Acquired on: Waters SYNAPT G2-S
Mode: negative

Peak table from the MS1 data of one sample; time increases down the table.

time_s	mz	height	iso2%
588	498.929	2.6e2	-
588	279.234	2.5e2	-
588	572.291	2.4e2	-
588	218.985	2.2e2	-
588	384.193	2.1e2	-
589	120.056	2.8e2	-
590	571.296	4.2e2	-
591	356.163	3.6e2	-
591	349.002	2.4e2	-
591	613.397	2.2e2	-
592	116.928	3.1e3	-
592	206.969	2.5e2	-
593	791.384	2.5e2	-
593	269.046	2.0e2	-
595	383.189	6.7e2	-
595	117.928	5.5e2	-
595	265.108	4.6e2	-
595	183.952	4.3e2	-
595	199.850	3.7e2	-
595	256.847	2.5e2	-
595	187.097	2.4e2	-
595	526.034	2.0e2	-
596	507.275	2.1e2	-
597	353.164	2.0e3	-
597	365.233	6.5e2	-
597	299.259	4.6e2	-
597	339.197	3.3e2	-
597	215.003	2.4e2	-
598	302.161	7.3e2	-
598	260.989	3.6e2	-
598	351.219	3.6e2	-
598	361.202	2.9e2	-
598	289.145	2.9e2	-
598	551.047	2.3e2	-
598	379.270	2.2e2	-
599	529.067	6.2e2	-
600	349.237	1.6e3	-
600	379.180	1.5e3	-
600	409.236	3.6e2	-
600	473.183	2.1e2	-
601	301.157	3.6e3	-
601	380.899	2.5e2	-
602	114.934	2.4e2	-
603	369.145	3.9e2	-
603	218.996	2.0e2	-
604	451.201	2.1e3	16
604	201.859	3.1e2	-
606	216.854	8.2e2	-
606	121.029	7.6e2	-
606	555.044	3.5e2	-
606	353.140	3.5e2	-
606	222.841	2.4e2	-
606	311.169	2.2e2	-
607	214.965	6.5e2	-
607	179.883	2.4e2	-
607	437.223	2.3e2	-
608	525.034	7.9e2	-
608	529.056	2.0e2	-
609	369.173	2.0e3	-
609	279.125	5.6e2	-
609	407.189	3.9e2	-
609	189.041	2.5e2	-
609	379.157	2.3e2	-
610	136.891	5.9e2	-
610	135.894	2.8e2	-
610	341.141	2.1e2	-
611	100.933	7.9e2	-
611	141.923	2.7e2	-
612	134.894	1.6e3	-
612	131.036	4.2e2	-
612	285.117	3.7e2	-
613	118.924	2.8e2	-
613	206.966	2.7e2	-
613	184.949	2.4e2	-
613	179.882	2.3e2	-
613	433.330	2.0e2	-
613	526.038	2.0e2	-
614	217.854	2.6e2	-
615	178.051	2.0e2	-
617	541.031	3.8e2	-
617	135.970	3.5e2	-
617	238.836	3.0e2	-
618	144.923	5.5e2	-
618	369.178	4.5e2	-
618	557.008	4.0e2	-
618	380.904	2.9e2	-
618	138.945	2.2e2	-
619	669.458	6.6e2	-
619	180.955	3.5e2	-
619	157.051	2.6e2	-
619	212.986	2.2e2	-
619	166.955	2.1e2	-
620	200.858	7.9e2	-
620	263.059	6.7e2	-
620	168.989	3.4e2	-
620	862.592	2.0e2	-
621	232.976	1.6e3	9
621	347.186	3.8e2	-
621	369.146	3.4e2	-
621	211.964	2.2e2	-
622	197.950	3.1e2	-
622	164.940	2.5e2	-
622	303.162	2.4e2	-
623	191.950	6.9e2	-
624	140.939	2.1e3	-
624	205.966	1.3e3	-
624	244.976	2.3e2	-
624	407.173	2.1e2	-
625	183.951	7.3e2	-
625	125.929	3.9e2	-
625	380.899	2.4e2	-
625	453.397	2.3e2	-
626	356.162	2.4e2	-
628	437.222	3.4e2	-
629	254.958	6.4e2	-
629	141.940	4.2e2	-
629	109.934	4.1e2	-
629	251.130	3.4e2	-
630	435.209	2.2e2	-
630	198.945	2.1e2	-
631	153.019	7.1e2	-
631	109.030	2.4e2	-
632	283.111	3.8e2	-
632	571.295	2.0e2	-
633	155.037	2.0e2	-
634	385.162	2.5e2	-
635	423.189	4.5e2	-
637	283.264	2.2e3	-
637	381.194	7.5e2	-
637	657.342	2.8e2	-
637	260.990	2.8e2	-
639	409.206	5.7e2	-
639	230.996	3.9e2	-
639	233.980	2.0e2	-
640	437.220	3.7e2	-
640	378.012	3.5e2	-
640	201.990	2.0e2	-
642	131.036	4.1e2	-
642	862.594	2.8e2	-
643	214.965	4.5e2	-
644	438.957	2.1e2	-
644	344.153	2.0e2	-
645	838.588	2.2e2	-
646	248.960	2.0e2	-
647	467.284	3.9e2	-
648	286.986	2.0e2	-
650	836.581	1.3e3	-
650	383.316	2.4e2	-
651	228.979	3.7e2	-
651	409.235	3.5e2	-
652	309.100	5.6e2	-
652	215.002	3.5e2	-
652	260.992	3.3e2	-
652	118.925	2.3e2	-
653	405.065	3.8e2	-
653	106.040	3.4e2	-
654	333.134	1.7e3	-
654	350.123	3.8e2	-
654	553.286	3.4e2	-
654	323.105	3.2e2	-
654	206.968	2.3e2	-
654	874.612	2.0e2	-
655	371.161	6.2e2	-
655	365.073	4.5e2	-
655	259.990	2.7e2	-
655	117.020	2.0e2	-
656	277.148	2.8e2	-
656	387.136	2.2e2	-
656	349.109	2.1e2	-
656	178.050	2.0e2	-
657	321.043	4.0e2	-
657	109.933	4.0e2	-
657	437.206	3.0e2	-
657	437.221	2.6e2	-
657	283.135	2.2e2	-
658	530.067	2.7e2	-
658	681.528	2.2e2	-
661	200.497	2.0e2	-
662	187.097	2.4e2	-
664	260.986	5.4e2	-
664	307.156	2.9e2	-
665	168.001	3.0e2	-
666	327.125	2.2e2	-
668	179.034	4.6e2	-
668	172.061	2.3e2	-
668	384.190	2.1e2	-
668	122.034	2.0e2	-
669	216.853	2.4e2	-
669	116.025	2.4e2	-
669	341.141	2.1e2	-
672	409.236	3.9e2	-
672	208.987	3.8e2	-
673	377.161	6.1e2	-
673	409.096	2.5e2	-
673	209.029	2.2e2	-
674	415.189	4.4e2	-
674	525.034	3.3e2	-
674	207.993	3.1e2	-
675	145.051	3.4e2	-
675	198.946	2.1e2	-
